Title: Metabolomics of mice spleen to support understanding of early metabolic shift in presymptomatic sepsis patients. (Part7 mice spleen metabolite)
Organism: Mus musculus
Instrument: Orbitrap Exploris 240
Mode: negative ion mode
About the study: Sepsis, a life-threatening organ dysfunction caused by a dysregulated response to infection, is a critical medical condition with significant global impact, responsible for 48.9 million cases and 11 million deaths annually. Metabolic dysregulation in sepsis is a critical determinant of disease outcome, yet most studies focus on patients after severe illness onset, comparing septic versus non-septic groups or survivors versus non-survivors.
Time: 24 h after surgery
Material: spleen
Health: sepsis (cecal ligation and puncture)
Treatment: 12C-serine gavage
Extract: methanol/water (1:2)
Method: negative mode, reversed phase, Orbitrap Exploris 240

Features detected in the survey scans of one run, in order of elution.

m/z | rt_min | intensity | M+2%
219.863 | 5.77 | 7.9e4 | -
243.890 | 5.77 | 6.9e4 | -
257.819 | 5.77 | 6.4e4 | -
255.822 | 5.77 | 5.6e4 | -
424.058 | 5.77 | 5.1e4 | -
159.869 | 5.77 | 4.5e4 | -
157.899 | 5.77 | 4.4e4 | -
123.878 | 5.77 | 4.3e4 | -
289.935 | 5.77 | 4.2e4 | -
267.848 | 5.77 | 3.9e4 | -
375.843 | 5.77 | 3.8e4 | -
593.311 | 5.78 | 1.8e5 | -
290.115 | 5.78 | 8.1e4 | -
358.198 | 5.78 | 7.5e4 | -
226.900 | 5.78 | 3.7e4 | -
377.044 | 5.78 | 3.6e4 | -
306.992 | 5.79 | 1.6e5 | -
403.068 | 5.79 | 1.0e5 | -
342.968 | 5.79 | 7.1e4 | -
393.039 | 5.79 | 6.5e4 | -
308.988 | 5.79 | 4.8e4 | -
383.011 | 5.79 | 3.9e4 | -
335.034 | 5.80 | 1.6e5 | -
334.026 | 5.80 | 1.4e5 | -
271.015 | 5.80 | 1.2e5 | -
325.005 | 5.80 | 1.1e5 | -
543.108 | 5.80 | 9.3e4 | -
337.034 | 5.80 | 8.8e4 | -
323.998 | 5.80 | 8.6e4 | -
303.096 | 5.80 | 7.4e4 | -
378.036 | 5.80 | 7.2e4 | -
448.019 | 5.80 | 7.0e4 | -
393.009 | 5.80 | 6.7e4 | -
331.141 | 5.80 | 6.5e4 | -
368.007 | 5.80 | 6.0e4 | -
351.077 | 5.80 | 5.4e4 | -
437.990 | 5.80 | 5.4e4 | -
403.021 | 5.80 | 5.2e4 | -
317.020 | 5.80 | 4.6e4 | -
382.101 | 5.82 | 1.3e5 | -
